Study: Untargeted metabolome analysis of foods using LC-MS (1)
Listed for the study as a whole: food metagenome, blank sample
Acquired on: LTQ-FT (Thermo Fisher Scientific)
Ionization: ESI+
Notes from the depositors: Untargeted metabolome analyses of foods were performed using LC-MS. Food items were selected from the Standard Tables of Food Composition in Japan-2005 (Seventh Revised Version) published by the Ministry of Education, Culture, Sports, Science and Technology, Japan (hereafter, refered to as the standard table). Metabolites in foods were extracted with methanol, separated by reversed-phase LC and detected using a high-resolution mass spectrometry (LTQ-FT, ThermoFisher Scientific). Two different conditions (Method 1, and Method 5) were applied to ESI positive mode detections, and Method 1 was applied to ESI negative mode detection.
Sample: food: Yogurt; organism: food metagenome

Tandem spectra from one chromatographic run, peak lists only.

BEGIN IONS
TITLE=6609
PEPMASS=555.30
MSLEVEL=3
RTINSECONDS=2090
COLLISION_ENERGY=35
519.330 26
527.406 8
537.257 100
END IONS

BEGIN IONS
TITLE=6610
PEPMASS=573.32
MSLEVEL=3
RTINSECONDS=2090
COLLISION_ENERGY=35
519.201 8
537.276 56
545.284 4
555.342 100
END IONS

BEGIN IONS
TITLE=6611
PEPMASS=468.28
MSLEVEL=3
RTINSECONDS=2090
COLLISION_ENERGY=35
397.184 10
440.183 8
450.224 100
END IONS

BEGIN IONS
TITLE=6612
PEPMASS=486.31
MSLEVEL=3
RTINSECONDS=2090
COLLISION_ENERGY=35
450.341 10
468.277 100
END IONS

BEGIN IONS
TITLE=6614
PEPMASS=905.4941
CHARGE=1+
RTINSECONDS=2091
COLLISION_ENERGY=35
699.369 18
717.418 18
734.362 9
752.328 49
753.325 8
770.390 75
788.411 100
789.438 9
869.412 20
887.454 15
END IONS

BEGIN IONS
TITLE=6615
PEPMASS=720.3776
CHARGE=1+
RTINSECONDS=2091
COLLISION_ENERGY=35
424.239 11
442.312 11
460.205 15
519.220 20
532.302 8
537.259 58
555.288 100
573.287 81
684.375 8
702.383 27
END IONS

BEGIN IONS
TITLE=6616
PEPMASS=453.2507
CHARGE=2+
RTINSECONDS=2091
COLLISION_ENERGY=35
377.174 66
385.740 16
394.737 19
428.135 46
435.327 38
444.176 29
478.240 45
529.276 100
770.422 21
788.379 75
END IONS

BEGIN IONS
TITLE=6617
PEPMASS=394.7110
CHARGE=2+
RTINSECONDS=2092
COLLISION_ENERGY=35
132.040 5
243.068 6
261.095 6
329.259 5
371.692 11
376.787 6
385.711 43
528.366 23
657.430 100
END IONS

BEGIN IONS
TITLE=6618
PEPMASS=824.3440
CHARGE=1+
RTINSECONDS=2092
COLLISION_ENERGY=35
326.159 7
465.115 7
466.273 72
536.175 15
562.178 8
564.216 56
579.307 100
586.392 20
677.268 25
726.418 92
END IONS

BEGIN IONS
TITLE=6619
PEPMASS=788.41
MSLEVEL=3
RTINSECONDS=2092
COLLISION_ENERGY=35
624.351 5
642.305 13
660.298 5
734.304 12
752.395 74
753.427 8
770.386 100
END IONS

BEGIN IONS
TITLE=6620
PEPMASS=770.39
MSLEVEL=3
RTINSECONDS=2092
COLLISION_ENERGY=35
582.294 4
600.300 4
624.260 5
716.437 5
734.324 36
735.310 8
752.359 100
753.409 9
END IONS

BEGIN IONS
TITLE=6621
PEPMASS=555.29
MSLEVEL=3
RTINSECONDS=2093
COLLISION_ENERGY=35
424.268 5
484.115 5
519.274 41
527.425 7
537.268 100
END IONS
